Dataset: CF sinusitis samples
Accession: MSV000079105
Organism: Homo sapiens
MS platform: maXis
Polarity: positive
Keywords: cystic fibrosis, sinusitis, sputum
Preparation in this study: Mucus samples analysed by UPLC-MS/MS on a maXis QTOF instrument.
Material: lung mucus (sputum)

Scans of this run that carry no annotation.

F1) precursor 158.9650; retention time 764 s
-----
(117.0550 31)
(118.0757 51)
(131.0589 40)
(142.0692 37)
(145.0713 49)
(146.0865 100)
-----

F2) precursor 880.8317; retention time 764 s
-----
(200.9634 27)
(217.1086 30)
(226.9521 93)
(265.9636 27)
(268.9403 34)
(270.9709 33)
(289.1535 28)
(294.9353 27)
(362.9492 27)
(401.9466 55)
(430.9102 32)
(469.9258 100)
(472.9030 32)
(498.9114 41)
(537.9265 45)
(605.9045 61)
(608.8754 39)
(673.9060 36)
(675.8837 27)
(744.8483 32)
(812.8638 27)
(864.7977 29)
-----

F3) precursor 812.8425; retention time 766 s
-----
(150.1277 100)
(151.1292 36)
(158.9720 13)
(200.9508 18)
(207.9983 12)
(226.9500 39)
(265.9666 21)
(270.9807 17)
(335.1788 12)
(336.9225 12)
(362.9279 13)
(368.8995 12)
(404.9195 25)
(430.9148 24)
(469.9253 27)
(472.9031 31)
(498.9055 17)
(540.9028 17)
(541.9106 18)
(567.8953 15)
(744.8642 17)
(759.2606 12)
-----

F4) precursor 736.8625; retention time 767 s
-----
(158.9623 34)
(174.9439 24)
(200.9493 21)
(226.9531 100)
(242.9392 21)
(243.9378 26)
(265.9571 24)
(276.9529 31)
(324.9826 26)
(352.8963 21)
(362.9278 34)
(381.2951 28)
(383.1900 21)
(406.9456 26)
(430.9152 34)
(472.9203 29)
(498.9000 26)
(566.8787 41)
(634.9052 37)
(660.8447 22)
(670.6166 42)
(671.6088 27)
-----

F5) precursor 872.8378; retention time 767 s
-----
(158.9659 33)
(202.9687 20)
(226.9528 100)
(227.9570 24)
(242.9236 22)
(295.0139 23)
(295.1165 22)
(362.9187 23)
(362.9435 44)
(377.9796 21)
(430.9260 37)
(431.9118 25)
(439.9647 20)
(471.2253 20)
(474.9393 26)
(530.8716 22)
(600.8475 23)
(634.8895 33)
(639.3604 22)
(725.7859 28)
(732.6058 20)
(834.2869 20)
-----

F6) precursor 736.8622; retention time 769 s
-----
(132.9890 21)
(226.9503 100)
(228.9588 20)
(259.9146 17)
(265.9553 18)
(294.9627 19)
(302.1600 16)
(362.9284 37)
(401.9386 17)
(430.9178 23)
(465.2108 18)
(469.9400 17)
(498.9425 19)
(515.9014 23)
(528.9016 16)
(532.9876 15)
(598.8686 24)
(599.8723 16)
(623.9201 15)
(644.8220 17)
(670.6010 26)
(734.5477 21)
-----

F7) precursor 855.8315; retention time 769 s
-----
(158.9598 28)
(163.0370 20)
(164.0142 26)
(184.0719 21)
(185.0682 18)
(197.9839 18)
(226.9521 100)
(237.1087 17)
(243.0850 21)
(362.9320 18)
(401.9529 20)
(430.9184 28)
(431.9139 20)
(446.8987 23)
(447.9123 21)
(451.0966 21)
(472.8987 18)
(479.1427 17)
(578.9374 18)
(583.8671 18)
(626.5576 18)
(673.8881 18)
-----

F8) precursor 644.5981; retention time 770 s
-----
(136.1124 58)
(158.9733 32)
(197.9783 39)
(200.9523 69)
(226.9520 100)
(234.9958 37)
(257.1785 36)
(268.9566 29)
(284.2907 35)
(300.9021 36)
(308.9052 38)
(341.0486 31)
(370.0893 28)
(375.9433 31)
(420.8696 28)
(430.9032 30)
(440.1484 31)
(445.3243 37)
(457.3828 34)
(641.6270 37)
(642.6507 31)
(644.5919 81)
-----

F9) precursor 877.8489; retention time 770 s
-----
(107.9647 20)
(145.0163 21)
(158.9645 24)
(184.0723 18)
(200.9578 29)
(226.9536 100)
(242.9278 18)
(270.9774 26)
(336.9361 30)
(346.9175 19)
(401.9398 37)
(404.9169 25)
(430.9172 35)
(469.9256 39)
(472.9059 48)
(473.9380 24)
(474.9404 26)
(498.9030 24)
(537.9200 20)
(608.8804 36)
(728.8237 19)
(770.8315 21)
-----

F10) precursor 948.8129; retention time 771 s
-----
(158.9666 54)
(226.9525 100)
(242.9236 27)
(265.9672 42)
(294.9363 60)
(336.9305 27)
(362.9474 35)
(430.9058 34)
(469.9164 43)
(472.9059 55)
(540.8781 34)
(540.9111 29)
(605.9008 42)
(605.9416 29)
(634.8823 43)
(676.8694 33)
(678.9005 35)
(696.8171 28)
(770.8812 36)
(808.4610 28)
(838.8344 29)
(906.8204 28)
-----

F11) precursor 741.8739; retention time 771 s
-----
(129.9873 26)
(197.9755 21)
(200.9546 58)
(201.9549 28)
(226.9531 99)
(239.0587 22)
(251.1281 22)
(265.9624 100)
(266.9693 23)
(333.9630 20)
(336.9285 76)
(362.9273 25)
(372.9740 23)
(404.9172 54)
(413.2854 29)
(431.9283 22)
(444.9296 24)
(469.9215 40)
(504.3539 24)
(514.8875 21)
(530.8074 25)
(739.5928 36)
-----

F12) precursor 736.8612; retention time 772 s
-----
(99.0416 25)
(135.0048 28)
(158.9647 73)
(226.9526 100)
(226.9805 27)
(244.9316 31)
(294.9388 27)
(328.8906 29)
(362.9283 87)
(379.9167 26)
(393.9113 23)
(406.9296 26)
(430.9163 41)
(461.9184 31)
(469.9560 23)
(498.8948 33)
(532.8865 23)
(534.8362 24)
(539.5782 25)
(559.5176 23)
(617.1727 24)
(692.8458 24)
-----

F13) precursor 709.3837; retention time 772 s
-----
(98.9208 29)
(158.9678 32)
(163.1081 25)
(191.0257 27)
(195.0684 31)
(200.9540 25)
(226.9512 100)
(263.1234 25)
(265.9697 42)
(270.9750 23)
(299.0545 31)
(300.8883 23)
(364.2090 24)
(401.2247 24)
(410.9259 23)
(430.9117 23)
(475.8897 26)
(494.1529 22)
(565.1526 25)
(642.4086 26)
(706.4561 23)
(709.3851 59)
-----

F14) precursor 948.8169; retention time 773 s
-----
(102.9738 37)
(106.9538 36)
(226.9501 36)
(227.9500 33)
(242.9267 39)
(294.9434 63)
(404.9207 33)
(430.9167 100)
(469.9225 36)
(470.9402 36)
(540.8936 48)
(610.9264 43)
(673.8740 50)
(744.8732 42)
(746.8414 37)
(764.7984 37)
(776.8050 33)
(810.8544 43)
(811.3835 49)
(812.8298 87)
(855.3425 34)
(879.8925 33)
-----

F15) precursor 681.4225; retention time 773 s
-----
(129.9835 34)
(158.9670 28)
(160.9699 32)
(193.0722 27)
(200.9570 31)
(202.9857 27)
(205.0809 27)
(221.9860 29)
(226.9546 62)
(244.9877 27)
(270.9795 73)
(297.3362 27)
(298.9272 28)
(311.0110 28)
(362.9203 26)
(381.1389 46)
(382.1583 26)
(401.2287 28)
(439.1594 27)
(542.9258 26)
(679.8425 28)
(681.4261 100)
-----

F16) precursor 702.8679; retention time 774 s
-----
(90.9773 3)
(103.0102 3)
(137.0567 3)
(146.9810 3)
(158.9647 14)
(189.0449 3)
(226.9524 100)
(227.9580 8)
(294.9409 11)
(295.9464 3)
(345.1651 3)
(362.9254 33)
(363.9339 3)
(404.1481 3)
(417.2045 3)
(430.9214 10)
(431.9223 3)
(482.2801 3)
(505.1632 3)
(548.9057 3)
(570.8658 3)
(627.5144 3)
-----

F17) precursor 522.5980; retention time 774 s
-----
(150.1271 14)
(158.9651 7)
(223.0963 4)
(226.9535 5)
(254.2982 5)
(270.3128 4)
(270.9742 4)
(271.3216 6)
(276.9364 5)
(282.3110 4)
(316.9283 5)
(317.1374 6)
(336.0721 5)
(361.2223 5)
(380.9105 7)
(386.1801 6)
(415.0229 4)
(453.2296 8)
(480.3502 6)
(520.3228 6)
(520.5498 4)
(522.6011 100)
-----

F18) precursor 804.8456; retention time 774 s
-----
(226.9511 100)
(242.9323 27)
(265.9584 27)
(310.9654 27)
(367.2844 32)
(381.2990 24)
(394.8836 23)
(430.9167 47)
(434.9073 23)
(462.9841 23)
(472.9062 30)
(557.8900 22)
(566.8835 26)
(579.9086 28)
(593.3147 31)
(598.8539 25)
(600.8964 26)
(670.2764 27)
(670.6289 25)
(693.5794 27)
(700.8471 26)
(803.0602 24)
-----

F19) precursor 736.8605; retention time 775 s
-----
(158.9688 23)
(200.9606 28)
(226.9498 100)
(283.9687 19)
(362.9359 25)
(372.3900 21)
(392.9560 20)
(398.2246 24)
(440.9421 20)
(446.9090 20)
(469.9474 19)
(498.9044 19)
(508.8468 20)
(519.9143 25)
(530.8807 21)
(533.1530 21)
(570.8396 22)
(634.8760 24)
(671.5703 25)
(671.6322 20)
(731.8572 22)
(732.8428 21)
-----

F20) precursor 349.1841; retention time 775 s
-----
(231.0585 15)
(291.1639 16)
(300.8917 29)
(324.1364 21)
(334.1557 19)
(336.1780 15)
(347.4218 7)
(349.1875 100)
-----

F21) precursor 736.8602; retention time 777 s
-----
(158.9635 100)
(226.9532 92)
(227.9560 41)
(231.1855 42)
(236.1443 41)
(295.9479 51)
(311.9840 45)
(328.8978 51)
(354.9106 46)
(381.2976 67)
(401.9366 83)
(412.9173 41)
(420.8900 41)
(422.8807 72)
(430.9160 94)
(474.9393 42)
(498.9218 55)
(530.8630 63)
(566.8969 56)
(600.9012 63)
(704.8623 50)
(734.5516 45)
-----

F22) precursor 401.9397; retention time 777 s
-----
(129.9891 100)
(132.9890 27)
(151.1040 31)
(158.9573 49)
(161.0179 30)
(200.9550 33)
(205.0381 33)
(226.9486 39)
(238.1026 21)
(283.2615 16)
(285.1404 15)
(355.1956 36)
(362.9112 4)
(399.2817 39)
(399.3891 39)
-----

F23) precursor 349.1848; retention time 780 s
-----
(76.8725 2)
(168.9600 10)
(211.1039 14)
(232.0639 11)
(256.2601 15)
(274.0559 19)
(293.1505 20)
(335.1570 7)
(349.1890 100)
-----

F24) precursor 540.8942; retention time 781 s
-----
(111.0406 15)
(123.0733 19)
(135.0032 84)
(150.1246 14)
(158.9688 17)
(197.9748 36)
(200.9544 100)
(226.9522 53)
(268.9501 14)
(283.3151 13)
(298.9341 20)
(307.0785 13)
(312.8846 16)
(353.2029 14)
(374.0549 13)
(396.8913 12)
(420.8696 15)
(497.2901 15)
(507.3081 17)
(537.3522 14)
(538.4277 17)
(539.3470 13)
-----

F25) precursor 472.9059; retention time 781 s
-----
(129.9910 33)
(130.9906 24)
(132.9982 32)
(133.9869 37)
(135.0038 54)
(136.1124 22)
(158.9641 37)
(197.9783 25)
(200.9543 100)
(221.9711 28)
(230.9133 24)
(265.9557 34)
(269.0373 31)
(270.9873 28)
(378.8972 37)
(384.8632 26)
(398.8921 22)
(453.2422 30)
(456.7020 24)
(456.8466 30)
(471.2728 40)
(471.3570 30)
-----

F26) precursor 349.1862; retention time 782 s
-----
(226.0340 19)
(243.1439 17)
(251.0966 21)
(293.1641 20)
(308.0768 18)
(331.1828 16)
(332.1977 14)
(341.1111 2)
(347.0658 9)
(349.1846 100)
-----

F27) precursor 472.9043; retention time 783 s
-----
(91.9805 30)
(106.9538 27)
(129.9858 38)
(131.9925 38)
(135.0037 43)
(150.1273 35)
(158.9617 72)
(161.0230 34)
(174.9623 45)
(179.0692 30)
(200.9525 100)
(239.9611 39)
(243.9359 41)
(263.0943 37)
(265.9641 32)
(270.9807 28)
(403.2125 39)
(407.6927 40)
(413.1397 32)
(441.2556 44)
(447.2625 38)
(471.3316 78)
-----

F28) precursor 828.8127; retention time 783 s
-----
(129.9880 37)
(150.9769 37)
(158.9630 56)
(184.0759 37)
(216.9240 68)
(226.9528 44)
(230.9284 40)
(336.9317 48)
(352.8979 100)
(354.8987 41)
(362.9287 69)
(387.3660 37)
(420.8882 94)
(421.9113 38)
(422.8809 55)
(430.9157 78)
(463.8881 41)
(498.9336 43)
(558.8605 47)
(570.8539 43)
(674.6425 41)
(826.6533 43)
-----

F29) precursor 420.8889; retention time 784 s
-----
(129.9812 30)
(150.1290 37)
(158.9656 75)
(162.9429 26)
(216.9235 100)
(217.9334 25)
(218.9158 51)
(226.9525 77)
(227.9680 21)
(230.9224 22)
(235.0904 16)
(292.0475 27)
(294.9422 32)
(300.0190 20)
(349.1526 30)
(353.2703 27)
(354.2660 25)
(361.2374 14)
(381.2834 17)
(418.2321 21)
(419.2135 17)
(419.2800 29)
-----

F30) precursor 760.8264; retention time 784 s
-----
(135.0002 36)
(158.9649 32)
(184.0753 47)
(185.0830 24)
(200.9541 20)
(216.9193 21)
(218.9247 23)
(226.9509 100)
(228.9577 35)
(282.9735 20)
(336.9289 40)
(352.8986 34)
(354.8944 27)
(362.9295 32)
(362.9643 20)
(418.9188 22)
(420.8784 26)
(422.8816 20)
(430.9160 38)
(488.8967 25)
(656.8346 19)
(678.9554 22)
-----

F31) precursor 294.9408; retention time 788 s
-----
(90.9768 92)
(91.9805 12)
(158.9635 100)
(159.9691 41)
(164.1213 25)
(218.0421 23)
(223.1320 10)
(230.0582 33)
(265.1741 35)
(278.1731 26)
(282.1104 25)
-----

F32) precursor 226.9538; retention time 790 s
-----
(90.9830 41)
(96.9337 15)
(118.9640 100)
(166.0673 41)
(170.0820 35)
(182.0832 40)
(183.0943 33)
(185.0980 59)
(194.0829 47)
(210.1161 43)
(211.1155 23)
(225.1283 45)
-----

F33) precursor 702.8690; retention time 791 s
-----
(124.9990 1)
(158.9639 15)
(184.0742 8)
(193.0860 2)
(226.9532 100)
(227.9603 9)
(228.9573 2)
(242.9374 2)
(294.9406 11)
(309.1396 2)
(342.1669 1)
(362.9281 31)
(364.9319 2)
(366.9016 1)
(395.1645 1)
(408.8991 1)
(430.9173 11)
(435.9123 2)
(483.1108 2)
(498.9122 2)
(570.8776 2)
(592.8454 2)
-----

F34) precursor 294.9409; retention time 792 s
-----
(90.9754 86)
(135.0903 35)
(136.9263 5)
(158.9673 100)
(173.0773 39)
(222.1283 34)
(247.0605 13)
(249.1294 20)
(255.0668 40)
-----

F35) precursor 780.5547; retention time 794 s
-----
(97.1062 24)
(135.0048 26)
(138.0604 23)
(146.9819 42)
(158.9631 21)
(226.9530 87)
(288.9193 24)
(289.9251 21)
(304.8922 52)
(393.2243 21)
(442.8498 24)
(536.7757 24)
(597.4891 43)
(598.4733 37)
(599.5101 25)
(633.8068 24)
(697.5504 24)
(721.4821 54)
(722.4799 44)
(724.4997 21)
(730.7270 26)
(780.5506 100)
-----

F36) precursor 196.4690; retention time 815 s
-----
(113.9387 34)
(113.9834 22)
(114.9735 17)
(116.9323 17)
(116.9732 17)
(118.9206 17)
(126.9608 17)
(131.9481 23)
(138.9548 48)
(139.9493 17)
(144.9204 18)
(153.9528 20)
(156.9619 100)
(157.9566 19)
(162.0069 17)
(163.9607 20)
(174.9748 86)
(175.9667 20)
(180.9490 18)
(181.9435 17)
(188.9191 17)
(192.9810 16)
-----

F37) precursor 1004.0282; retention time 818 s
-----
(644.0288 26)
(645.0292 15)
(743.8531 41)
(768.7498 27)
(806.6229 38)
(824.6003 24)
(832.2762 44)
(832.4656 12)
(841.1416 30)
(861.5992 51)
(866.5427 25)
(873.6107 18)
(879.1429 33)
(887.2992 31)
(887.6608 36)
(905.8558 12)
(921.6838 23)
(941.6266 33)
(943.9973 100)
(944.9741 17)
(945.0519 33)
(946.0533 24)
-----

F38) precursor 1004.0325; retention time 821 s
-----
(408.9957 3)
(652.7096 18)
(674.7149 16)
(736.6730 20)
(781.1209 12)
(813.6470 12)
(819.1630 23)
(824.6175 31)
(832.2877 56)
(835.6441 21)
(839.1341 31)
(862.6862 16)
(867.8027 23)
(877.7391 31)
(898.1154 7)
(930.7388 15)
(944.0007 100)
(944.0710 19)
(944.1382 15)
(944.9915 59)
(946.2247 28)
-----

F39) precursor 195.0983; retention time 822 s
-----
(88.9500 24)
(122.0158 20)
(125.9335 27)
(127.0146 25)
(134.9475 20)
(135.0603 23)
(136.9216 24)
(136.9402 19)
(138.9629 25)
(143.9446 27)
(152.9547 25)
(153.8762 26)
(153.9626 21)
(154.9669 29)
(154.9991 19)
(156.9629 100)
(161.9739 18)
(169.9211 18)
(170.9646 27)
(174.9743 41)
(188.9708 18)
(188.9887 30)
-----

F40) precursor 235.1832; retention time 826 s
-----
(140.9186 56)
(158.9286 94)
(162.9582 59)
(164.9178 54)
(165.9020 56)
(168.0635 65)
(183.9134 85)
(183.9544 58)
(191.9386 100)
(192.9340 54)
(192.9561 59)
(193.9443 58)
(193.9720 50)
(195.9162 50)
(198.9159 88)
(200.9468 88)
(204.9298 52)
(211.9057 53)
(213.9357 56)
(213.9938 51)
(216.9406 59)
(222.9418 56)
-----

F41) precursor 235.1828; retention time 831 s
-----
(111.9695 54)
(155.9217 56)
(160.9321 61)
(164.9439 59)
(170.9592 61)
(170.9812 62)
(173.9319 67)
(178.9161 100)
(178.9413 61)
(181.9182 76)
(182.9371 54)
(190.1163 59)
(193.9444 62)
(194.9211 78)
(200.9256 80)
(200.9860 55)
(201.9231 56)
(201.9484 54)
(203.9396 56)
(204.9014 54)
(208.9293 64)
(210.9539 54)
-----

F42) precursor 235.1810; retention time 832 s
-----
(143.9518 52)
(145.1002 45)
(149.1338 49)
(152.9518 44)
(163.9072 45)
(168.9258 72)
(169.9263 50)
(170.9708 48)
(173.9450 46)
(174.9334 42)
(174.9860 45)
(175.1414 48)
(179.9678 55)
(182.9382 100)
(186.9309 66)
(191.9497 45)
(192.9450 43)
(197.9167 45)
(200.9250 99)
(200.9439 46)
(205.9254 56)
(209.9517 45)
-----

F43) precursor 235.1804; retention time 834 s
-----
(133.9040 37)
(150.9138 53)
(151.9296 32)
(154.9347 32)
(155.9221 39)
(164.9281 41)
(168.9193 48)
(173.9319 38)
(173.9660 37)
(179.9518 37)
(183.9104 52)
(184.9437 39)
(191.9456 100)
(193.9509 42)
(198.9381 80)
(200.9211 41)
(200.9528 40)
(201.9464 39)
(202.9460 42)
(209.9460 36)
(216.9451 34)
(218.9353 45)
-----
